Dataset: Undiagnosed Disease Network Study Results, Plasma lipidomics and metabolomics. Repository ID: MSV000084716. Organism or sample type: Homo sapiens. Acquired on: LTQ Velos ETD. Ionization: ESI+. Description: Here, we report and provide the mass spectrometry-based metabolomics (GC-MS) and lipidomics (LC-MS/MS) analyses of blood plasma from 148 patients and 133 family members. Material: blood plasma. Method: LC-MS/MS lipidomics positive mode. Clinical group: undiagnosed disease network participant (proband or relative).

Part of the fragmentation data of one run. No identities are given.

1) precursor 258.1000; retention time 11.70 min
   Product m/z         height
      125.0736             12
      128.0573              4
      186.1644              8
      187.1333              9
      188.7853              8
      198.0071              7
      199.1509              7
      212.2098              4
      214.9424              7
      215.9558             13
      223.1795             11
      225.0721             24
      235.1691              4
      241.2419            100

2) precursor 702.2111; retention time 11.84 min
   Product m/z         height
      100.9458              6
      140.1088              5
      223.0634             31
      225.0405              9
      266.9979             14
      281.0491             27
      285.0087             25
      299.0608             15
      341.0167             34
      355.0689            100
      359.0273             25
      371.1001             13
      429.0877             12
      650.6642              6

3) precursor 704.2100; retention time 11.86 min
   Product m/z         height
      223.1635             15
      355.1624             18
      357.1126             18
      371.1071             41
      372.1181             17
      373.1207             31
      429.0798             37
      430.1431             22
      431.1384             54
      445.2040             34
      446.1101             35
      447.0993            100
      668.4825             26
      669.1750             60

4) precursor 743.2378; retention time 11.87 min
   Product m/z         height
      184.0056             57
      285.0600             36
      380.3092             29
      494.3003             31
      613.3165             35
      658.1704            100
      669.4420             27
      671.1250             32
      683.4234             35
      684.3639             35
      710.3564             34
      720.1366             37
      724.6998             67
      725.6089             87

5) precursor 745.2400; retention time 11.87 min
   Product m/z         height
      184.0625             24
      348.1884             11
      506.9785             11
      601.5914             17
      656.3182             12
      660.2878             36
      661.1799             11
      685.0053             23
      685.6243             12
      715.3979             22
      716.6638             11
      727.2972            100
      728.2380             28
      728.9359             12

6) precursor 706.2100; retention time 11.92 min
   Product m/z         height
      356.1562             19
      357.1289             22
      359.0947             17
      373.0527             28
      374.1453             15
      375.0208             33
      431.1032             23
      433.0640             34
      447.0190             68
      447.9827             48
      449.0916             64
      669.4163             17
      670.9146            100
      688.7717             32

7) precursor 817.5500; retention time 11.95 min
   Product m/z         height
      219.0835             10
      576.1265            100
      631.3408             10
      632.2316             97
      688.1254             17
      800.5059              4

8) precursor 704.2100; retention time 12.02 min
   Product m/z         height
      354.9645             15
      357.0878             35
      370.9795             33
      373.0486             19
      429.1057             18
      431.0769             42
      445.0956             33
      446.0032             31
      447.1075            100
      619.5213             27
      667.7913             23
      669.0432             68
      686.8887             15
      704.2081             14

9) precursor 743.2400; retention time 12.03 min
   Product m/z         height
      183.9866             16
      335.0630             18
      606.9907             16
      613.4473             18
      640.4413             17
      642.3881             17
      657.8780             70
      682.6206             34
      683.6993             33
      685.2320             80
      699.0906             29
      724.4550             26
      725.4829            100
      726.5025             17

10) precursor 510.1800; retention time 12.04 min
   Product m/z         height
      237.0790            100
      238.0796             31
      239.0754             73
      313.0945              3

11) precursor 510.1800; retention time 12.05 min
   Product m/z         height
      236.9930             16
      238.0345              6
      238.9939             16
      460.2709              6
      461.0572            100

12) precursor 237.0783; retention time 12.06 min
   Product m/z         height
       89.1098              5
       97.0943              8
      104.0401            100
      121.9585             17
      135.0451             13
      144.0230             10
      149.0101             13
      151.0719             16
      153.0573             10
      158.9556             11
      163.0236             33
      194.7684              9
      209.2003              5
      219.0180             95

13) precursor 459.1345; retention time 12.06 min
   Product m/z         height
      149.0447              5
      163.0603             20
      181.0709              3
      221.0842             12
      237.0791            100
      281.0509              6
      285.0094              4
      299.0613              4
      355.0696             12

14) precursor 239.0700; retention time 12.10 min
   Product m/z         height
      103.9984             13
      125.1106              8
      132.9647             98
      151.0858            100
      163.2121             17
      169.1234              4
      175.1953              9
      177.1241             12
      179.1411             43
      181.1421             36
      183.0675              9
      195.1674             19
      209.0772             12
      221.1535             42

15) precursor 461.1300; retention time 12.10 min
   Product m/z         height
      149.0446              7
      163.0604             26
      164.0597              4
      165.0570              9
      181.0712              4
      221.0842             10
      223.0806              8
      237.0793            100
      238.0798             32
      239.0759             81
      283.0485              6
      287.0063              4
      301.0593              5
      357.0674             19

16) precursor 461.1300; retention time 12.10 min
   Product m/z         height
      163.0564              6
      237.1034            100
      238.1050             45
      239.0759             99
      357.0749              4

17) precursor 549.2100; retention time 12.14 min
   Product m/z         height
      413.2187              7
      460.8931              9
      475.2872              7
      488.3699              7
      489.3712             20
      491.2739             15
      503.4356             13
      513.4054             12
      517.3450             15
      530.4962             19
      531.4656             79
      532.3313             13
      540.7706            100
      541.4745             31

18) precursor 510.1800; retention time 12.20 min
   Product m/z         height
      237.0789            100
      238.0792             33
      239.0753             75
      313.0941              3

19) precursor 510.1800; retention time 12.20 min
   Product m/z         height
      237.0686             17
      238.1083              7
      239.0818             14
      460.1912              6
      461.1108            100

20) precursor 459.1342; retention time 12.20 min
   Product m/z         height
      149.0447              5
      163.0603             20
      181.0709              3
      221.0842             11
      237.0791            100
      239.0948              3
      281.0510              6
      285.0096              4
      299.0612              4
      355.0695             11

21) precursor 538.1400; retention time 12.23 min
   Product m/z         height
      104.1066            100
      184.0730             13

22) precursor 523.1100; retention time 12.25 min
   Product m/z         height
      208.9272              7
      223.0042             39
      224.0290             15
      224.9437             39
      280.9871             57
      282.0995             28
      283.0067             65
      297.0093             25
      298.1292             12
      299.0092             48
      299.9564             13
      300.9389             41
      491.0971              7
      505.0334            100

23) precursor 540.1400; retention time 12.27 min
   Product m/z         height
      327.1904              6
      455.1736              4
      521.3776              8
      523.0424            100

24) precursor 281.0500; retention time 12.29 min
   Product m/z         height
      123.0149             10
      129.0976              6
      150.0607             10
      151.0818             16
      193.0544              8
      204.9819              8
      206.0284             31
      207.0755             41
      222.1584              6
      235.1889             13
      239.2272              9
      253.3024             15
      262.1028              9
      263.2382            100

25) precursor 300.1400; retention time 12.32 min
   Product m/z         height
      159.1749             27
      204.1889             19
      217.9297             19
      230.0960             38
      233.2057             20
      236.9989             14
      240.1666             30
      242.1919             29
      244.2633             81
      254.2686             14
      265.1152             36
      282.2366            100
      283.2243             75
      284.2298             44

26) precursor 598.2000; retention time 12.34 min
   Product m/z         height
      149.0444             13
      163.0597             18
      237.0790             73
      253.0736             20
      281.0504             57
      299.0607             37
      311.0965             13
      317.1790             14
      327.0922            100
      341.0160             16
      355.0691             11
      415.0357             43
      429.0873             11
      503.1045             15

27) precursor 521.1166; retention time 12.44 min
   Product m/z         height
      223.0102             12
      264.1942             14
      265.1155              6
      280.9402             31
      296.9735              9
      298.9773             15
      357.1300             11
      366.3596             18
      417.0556              8
      461.2437             15
      485.2573              5
      502.4150            100
      503.4156             83
      504.3829              9

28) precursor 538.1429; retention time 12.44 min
   Product m/z         height
      104.1066            100
      149.0448              8
      151.0417              6
      167.9792              7
      178.1072              5
      184.0730             20
      229.1949              5
      283.0491              9
      295.0103              5
      354.1953              6
      358.8150              6
      371.1633              6
      417.0327             13
      477.2674             15

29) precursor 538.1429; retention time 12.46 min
   Product m/z         height
      281.2146             17
      283.2871             14
      453.1423             36
      475.1536             17
      477.3683             49
      478.4796             38
      479.2516             17
      480.2893             13
      502.4239             18
      505.0714             17
      517.8351             14
      519.5295             43
      520.4832             64
      521.2911            100

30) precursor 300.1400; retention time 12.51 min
   Product m/z         height
      116.0571              7
      138.9611              7
      152.0254              9
      164.9741             16
      215.0830              8
      219.1149             10
      224.0928             12
      240.0479             24
      254.1732              8
      255.1329             13
      258.2484             12
      259.0332              6
      282.2135             51
      283.0884            100

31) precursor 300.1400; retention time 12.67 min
   Product m/z         height
      114.0287              9
      153.0086              5
      155.1519              8
      159.1559              6
      168.1756              5
      210.1694              8
      211.1779              5
      282.2064             46
      283.2644            100
      283.9232              8

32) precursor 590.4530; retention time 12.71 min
   Product m/z         height
      443.2490              4
      447.3178              5
      504.9777             15
      506.0630              4
      513.1998              4
      527.0516              4
      530.3320             10
      531.4926              7
      532.4623              7
      546.0116              5
      558.4915              7
      571.5420             13
      572.5724             53
      573.3750            100

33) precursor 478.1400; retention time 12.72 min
   Product m/z         height
      347.2698              8
      349.2726             11
      357.0372             11
      392.9347             10
      405.2976              8
      418.2482             14
      419.3084             11
      420.2227              8
      429.0369             23
      442.4522              8
      443.3575             10
      459.4596             34
      460.5013            100
      461.1585             99

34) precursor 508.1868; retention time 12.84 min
   Product m/z         height
      237.0258             34
      311.0619              4
      459.0567            100
      489.3635             13
      490.3654             11

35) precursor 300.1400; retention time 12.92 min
   Product m/z         height
       97.1180             10
      106.1145              7
      114.0226             12
      137.0294             11
      199.0834              9
      208.9347             14
      212.2686              7
      214.9407              9
      224.8752             11
      227.1671             15
      240.2921             16
      252.0780              6
      253.8766             13
      283.2751            100

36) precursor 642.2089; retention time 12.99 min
   Product m/z         height
      204.8534              4
      221.0843              6
      223.0626             14
      225.0375              5
      237.0790             56
      266.9987             11
      281.0505             24
      285.0087             22
      299.0617             16
      341.0174             15
      355.0692            100
      359.0263             11
      429.0864              5
      497.7936              4

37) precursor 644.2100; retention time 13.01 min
   Product m/z         height
      223.0795              6
      355.0036             15
      356.0778             11
      357.0307             21
      371.0658             16
      372.0558              9
      373.0519             26
      445.0805             11
      446.1574              6
      447.0838             21
      578.9804              5
      593.4183              6
      594.9938            100
      609.0889             11

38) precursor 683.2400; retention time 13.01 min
   Product m/z         height
      351.1659             22
      357.2003             25
      371.0642             22
      421.3713             25
      477.3121             24
      598.0173             87
      619.2850             41
      623.2458             32
      624.8788             36
      625.6838             21
      627.3649            100
      639.4902             31
      665.4006             29
      666.6097             34

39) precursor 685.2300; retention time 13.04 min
   Product m/z         height
      237.0503             26
      239.2462             20
      283.0156             24
      347.1012             27
      415.3679             20
      430.0921             20
      477.2989             21
      555.2371             38
      598.4050             26
      600.0724             88
      625.4841             33
      629.3625             36
      667.6053            100
      668.5167             52

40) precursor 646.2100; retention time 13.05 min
   Product m/z         height
      224.9955              7
      357.1468             20
      358.0009             11
      359.0793             11
      372.0695             11
      373.0661             28
      374.0840             14
      375.1155             21
      447.0704             15
      448.2007              9
      449.0518             16
      596.4142             20
      597.0902            100
      611.1221             22

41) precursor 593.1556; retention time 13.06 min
   Product m/z         height
      162.9198              8
      354.9664            100
      371.0517             24
      458.9948              5
      489.0252              7
      507.9060              4
      533.2827              6
      534.6015              3
      535.2578              3
      574.5740             11
      575.4272             15
      576.5266              7
      577.1985              6
      584.8505             30

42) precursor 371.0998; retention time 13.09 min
   Product m/z         height
      149.0446              6
      266.9986             57
      268.9785              4
      281.0510              9
      285.0093            100
      299.0606              6
      339.0371              6
      355.0694             92

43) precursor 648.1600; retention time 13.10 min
   Product m/z         height
      225.0450              8
      358.1165              8
      359.1076             15
      373.9974              7
      376.1076             11
      563.1472              7
      590.6588             13
      597.7396             13
      599.0091            100
      612.3286              8
      613.2465             11
      629.7725             21
      630.5630             17
      631.3029              7

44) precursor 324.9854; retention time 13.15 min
   Product m/z         height
      309.9622              1
      324.9861            100

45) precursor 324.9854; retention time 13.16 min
   Product m/z         height
      123.1548             14
      139.0905              9
      157.1824              9
      181.1864             11
      209.1649              9
      211.1739             18
      225.2388              9
      251.1712             17
      253.2535              8
      264.9402             25
      267.1716             15
      289.2104             18
      293.1972             10
      307.2946            100

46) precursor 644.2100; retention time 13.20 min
   Product m/z         height
      223.0215             13
      225.1454              5
      355.1371             13
      355.9987              5
      357.1407             33
      370.9646             18
      372.1180              7
      373.1782             28
      446.1664             14
      447.0881             20
      559.0804              5
      595.0012            100
      609.2493             12
      626.5606              5

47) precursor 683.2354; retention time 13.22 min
   Product m/z         height
      327.1749             15
      357.2379             19
      405.3183             16
      443.3118             38
      547.1513             14
      598.2589            100
      609.6926             26
      623.2375             59
      624.8235             15
      625.4388             16
      627.3253             44
      639.3452             51
      665.4323             66
      674.1055             29

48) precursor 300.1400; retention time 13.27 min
   Product m/z         height
      120.0735             11
      149.1492             10
      164.8486              9
      167.9158              9
      193.8540             14
      195.8385             13
      199.0334             19
      199.9023             20
      241.2374              8
      245.0137             13
      254.2068             13
      258.2328             16
      282.2908            100
      283.1607             66

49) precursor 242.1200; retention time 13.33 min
   Product m/z         height
       71.0746              6
      109.1063              8
      128.1110              6
      155.1549              7
      156.2050              6
      169.1772              7
      170.0796             13
      182.1310             42
      183.0637             32
      196.2413             17
      198.2113              6
      200.0739             14
      224.0344            100
      225.1520             31

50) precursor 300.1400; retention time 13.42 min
   Product m/z         height
       83.0162              8
       87.0355             13
       97.0128              8
      109.1434              9
      160.1952              9
      168.0934             25
      205.2551              8
      230.1310             11
      237.2544              9
      240.0531             25
      266.2964             16
      277.3446             10
      282.2873            100
      283.1526            100

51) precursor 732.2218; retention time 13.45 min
   Product m/z         height
       96.1240             11
      105.9715             14
      113.9003             13
      177.9819             15
      184.0731            100
      186.8277             10
      195.7988             12
      237.0787             26
      363.8883             14
      435.4156             14
      488.4351             13

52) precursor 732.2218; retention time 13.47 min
   Product m/z         height
      237.0103            100
      311.1220             23
      354.9652             55
      371.0366             50
      429.0377             50
      503.0690             21
      647.1024             28
      651.0303             30
      671.7318             26
      683.0056             97
      696.9608             88
      713.4109             21
      714.4337             63
      715.4493             30

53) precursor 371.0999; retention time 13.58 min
   Product m/z         height
      149.0445              6
      266.9987             58
      268.9782              4
      281.0506              9
      285.0094            100
      299.0620              6
      339.0374              4
      355.0695             93

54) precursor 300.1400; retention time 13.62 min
   Product m/z         height
      152.1661              8
      164.0088              7
      167.9307              7
      186.0811             10
      223.1367              8
      226.1201             12
      238.1389              8
      240.0562             31
      241.1371             15
      265.2253             18
      269.0038              9
      281.1552              8
      282.2332             63
      283.0598            100

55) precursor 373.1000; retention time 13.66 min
   Product m/z         height
      149.0449              3
      186.0575              4
      266.9977              9
      267.9995              5
      268.9956             45
      270.9723              4
      283.0480              9
      285.0093             22
      286.0085             11
      287.0064             77
      301.0609              4
      341.0352              5
      357.0669            100

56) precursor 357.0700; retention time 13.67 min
   Product m/z         height
      266.9984              9
      267.9989             10
      268.9956             30
      270.9763              2
      285.0094             17
      286.0093             17
      287.0064             51
      341.0377              2
      357.0670            100

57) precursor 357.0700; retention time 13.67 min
   Product m/z         height
      181.0057              5
      209.0864              5
      266.9693             31
      268.2088             19
      269.1051            100
      270.2907              4
      271.0408              5
      283.2217              8
      285.0497              5
      286.9565             47
      311.3099              4
      339.2267             13
      340.0975              6
      341.0745             19

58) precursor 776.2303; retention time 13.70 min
   Product m/z         height
      149.0448             13
      184.0730              7
      207.0322              5
      223.0632             22
      225.0430              9
      266.9990             13
      281.0508             37
      285.0091             25
      299.0610             24
      341.0172             33
      355.0696            100
      359.0286             27
      371.0998              7
      429.0887             11

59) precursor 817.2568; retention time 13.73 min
   Product m/z         height
      283.0104            100
      535.3978             29
      547.1683              3
      557.4222             30
      575.4727              5
      799.5351              5

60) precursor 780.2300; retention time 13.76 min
   Product m/z         height
      281.0051              8
      283.0842              9
      357.0920              9
      373.0221             14
      374.0502              7
      430.9565             16
      446.9671             11
      448.1558              7
      449.1302             13
      505.0244             20
      506.0339             20
      507.0049             19
      743.4476              7
      744.9516            100

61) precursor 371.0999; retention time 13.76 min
   Product m/z         height
      149.0444              5
      266.9985             54
      268.9788              4
      281.0515             10
      285.0093            100
      299.0593              4
      355.0694             85

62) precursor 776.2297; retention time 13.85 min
   Product m/z         height
      149.0448              9
      184.0732             26
      223.0635             17
      225.0429             12
      266.9999              9
      281.0500             26
      285.0094             27
      297.0817              5
      299.0616             23
      341.0173             30
      355.0692            100
      359.0274             18
      371.0953              6
      429.0844              8

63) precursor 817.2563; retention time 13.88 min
   Product m/z         height
      184.0731             19
      195.0020              5
      219.1737              7
      265.0088              4
      283.0185            100
      514.8101              4
      535.4703             27

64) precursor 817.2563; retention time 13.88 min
   Product m/z         height
      183.9497             14
      219.2493             18
      283.0152            100
      496.4355             46
      497.5143             16
      535.4745             38
      557.4915             37
      695.2950             16
      697.4487             25
      732.3310             13
      744.4739             35
      798.5655             23
      799.6819             63
      800.7049             24

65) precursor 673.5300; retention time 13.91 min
   Product m/z         height
      184.0100            100
      624.0678             11
      655.4557             10

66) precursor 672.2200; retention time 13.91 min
   Product m/z         height
      149.0448              6
      163.0604             25
      221.0843             18
      237.0793            100
      239.0948              5
      281.0511             21
      299.0614             13
      311.0978             22
      327.0930             28
      355.0698             86
      400.9840              5
      401.1118              6
      415.0366             12
      489.0554              6

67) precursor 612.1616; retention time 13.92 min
   Product m/z         height
      207.0320              7
      223.0635             57
      225.0425             18
      266.9986              6
      281.0508             74
      285.0094             11
      297.0818              8
      299.0611             51
      355.0693            100

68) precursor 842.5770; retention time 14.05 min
   Product m/z         height
      184.1471             23
      406.3618             31
      681.0262             23
      693.3694             20
      699.6891             24
      716.6130             25
      757.3259            100
      782.7294             40
      783.7010             73
      806.4294             26
      811.4591             23
      824.7063             24
      825.5433             22
      833.1097             24

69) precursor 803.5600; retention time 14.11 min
   Product m/z         height
      203.0176              7
      204.0638              5
      219.0901            100
      220.0701             75
      221.0720             16
      729.3019              5
      730.3517             10
      784.9357              5
      785.9410             17
      786.5427             23

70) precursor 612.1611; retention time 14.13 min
   Product m/z         height
      149.0958              8
      207.0325              6
      223.0634             76
      225.0428             19
      266.9973              4
      281.0507             74
      285.0103              9
      297.0815              9
      299.0611             46
      355.0693            100
      415.3952              4
      553.3613             12

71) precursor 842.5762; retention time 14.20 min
   Product m/z         height
      295.0654              5
      327.8071             16
      370.3584              5
      388.1091              6
      437.0784             12
      465.2592              7
      522.5670              5
      747.5510              4
      757.3654            100
      766.5525             13
      782.5358             22
      797.9666              7
      824.5359             15
      831.1613             14

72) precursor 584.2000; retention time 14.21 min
   Product m/z         height
      237.0993             22
      238.0935              8
      239.0637             14
      373.1087              5
      534.2598             12
      535.1145            100

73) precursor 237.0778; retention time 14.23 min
   Product m/z         height
       58.0509              9
      103.9869             72
      105.1066              4
      125.8969             12
      136.0839              6
      151.1551              6
      171.0461              7
      173.1842              5
      175.1739             21
      201.1731              7
      207.1567              9
      219.2433            100
      221.2755             15
      222.9639             10

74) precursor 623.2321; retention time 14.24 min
   Product m/z         height
      309.2805              3
      313.2528              6
      337.3305              3
      455.3111              4
      475.4889              3
      511.2708             15
      521.4492              4
      538.4088              6
      563.2768              6
      567.3038            100
      579.3196              4
      593.0530              4
      605.5213             11
      614.9688              9

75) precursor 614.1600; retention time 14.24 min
   Product m/z         height
      223.0635             89
      224.0640             18
      225.0583             42
      281.0505             58
      282.0500             26
      283.0484             38
      297.0843             10
      299.0611             43
      300.0628             14
      301.0589             36
      310.3103             12
      355.0698             61
      356.0701             32
      357.0671            100

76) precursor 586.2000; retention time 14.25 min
   Product m/z         height
      237.0790             66
      238.0797             40
      239.0755            100
      240.0768             24
      241.0717             17
      313.0947              8

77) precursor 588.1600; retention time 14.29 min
   Product m/z         height
      237.0769              4
      238.0419              5
      239.0452             15
      240.0547              6
      241.0290             10
      375.0817              3
      537.2672              3
      538.1826             12
      539.0734            100

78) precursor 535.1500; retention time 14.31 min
   Product m/z         height
      163.0602             16
      165.0568              5
      207.0306              5
      221.0837              9
      223.0805              6
      225.0420             16
      227.0394             10
      237.0790            100
      238.0791             34
      239.0751             57
      311.0977             31
      312.0985             16
      313.0950             36
      343.0136              8

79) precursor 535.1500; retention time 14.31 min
   Product m/z         height
      237.0125            100
      238.0134             37
      238.9907             71
      311.0318             15
      312.0621             11
      313.0380             23

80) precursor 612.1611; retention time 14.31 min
   Product m/z         height
      207.0330              7
      223.0634             72
      225.0425             24
      266.9981              6
      281.0507             65
      285.0096             11
      297.0821              6
      299.0612             47
      355.0694            100
      553.3604              4

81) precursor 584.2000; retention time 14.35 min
   Product m/z         height
      237.0791            100
      238.0795             29
      239.0755             55
      311.0975              5
      313.0949              5

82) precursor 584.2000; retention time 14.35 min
   Product m/z         height
      237.0144             18
      237.9945              7
      238.9926             14
      373.0067              5
      534.1671             10
      535.0528            100

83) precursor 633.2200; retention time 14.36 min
   Product m/z         height
      307.0485             18
      341.0967             25
      367.1693             14
      410.9557             35
      475.0026             25
      545.1301             22
      548.0793             16
      563.0522             52
      573.3984             65
      579.1813             13
      597.5614             24
      601.4067             15
      614.7717             35
      615.4487            100

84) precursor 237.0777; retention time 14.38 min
   Product m/z         height
       73.0364             20
      104.0988             30
      123.0307             25
      177.0767             43
      179.1255             20
      219.1314            100
      219.8721             18

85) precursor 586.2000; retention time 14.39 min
   Product m/z         height
      237.0791             66
      238.0795             43
      239.0755            100
      240.0767             24
      241.0724             15
      313.0959              6
      314.0963              3
      315.0917              4

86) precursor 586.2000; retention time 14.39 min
   Product m/z         height
      237.0069              9
      237.9745              7
      239.0229             17
      240.0056              6
      240.9859              4
      373.0279              4
      375.0953              3
      536.1958             10
      537.0401            100

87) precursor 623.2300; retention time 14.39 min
   Product m/z         height
      156.9846             20
      171.0439             27
      173.0587             23
      183.0271             21
      199.1586             21
      209.0849             25
      213.0794             16
      239.1948             21
      313.2652             96
      491.3538             18
      535.1382             52
      548.9269             31
      567.3116            100
      605.3792             43

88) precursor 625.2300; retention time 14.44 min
   Product m/z         height
      145.0523             34
      312.1820             26
      313.2948             94
      314.2782             91
      368.1756             60
      464.4710             31
      540.1969             57
      541.0965             26
      554.6590             28
      563.1777             40
      564.3627             35
      567.4339             45
      569.3022             51
      607.6349            100

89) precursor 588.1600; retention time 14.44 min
   Product m/z         height
      151.0744              1
      162.8256              1
      237.0792              4
      238.0795              3
      239.0757             15
      240.0761              7
      241.0718              7
      276.7234              1
      349.8939              1
      415.9152              1
      416.3727              1
      426.6545              1
      488.4168              1
      588.1630            100

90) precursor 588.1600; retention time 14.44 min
   Product m/z         height
      237.1600              3
      238.0856             10
      239.0666             24
      240.0829             10
      241.0325             12
      537.2004              6
      538.3789             25
      539.1512            100
      569.6454              4
      571.3409              4

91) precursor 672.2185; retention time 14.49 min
   Product m/z         height
      146.9814             16
      163.0603             23
      221.0842             17
      237.0789            100
      253.0741             17
      281.0506             23
      299.0616             12
      327.0924             65
      355.0695             60
      415.0361             11
      488.4426             31
      489.4466             15
      612.4353             26
      613.4404             14
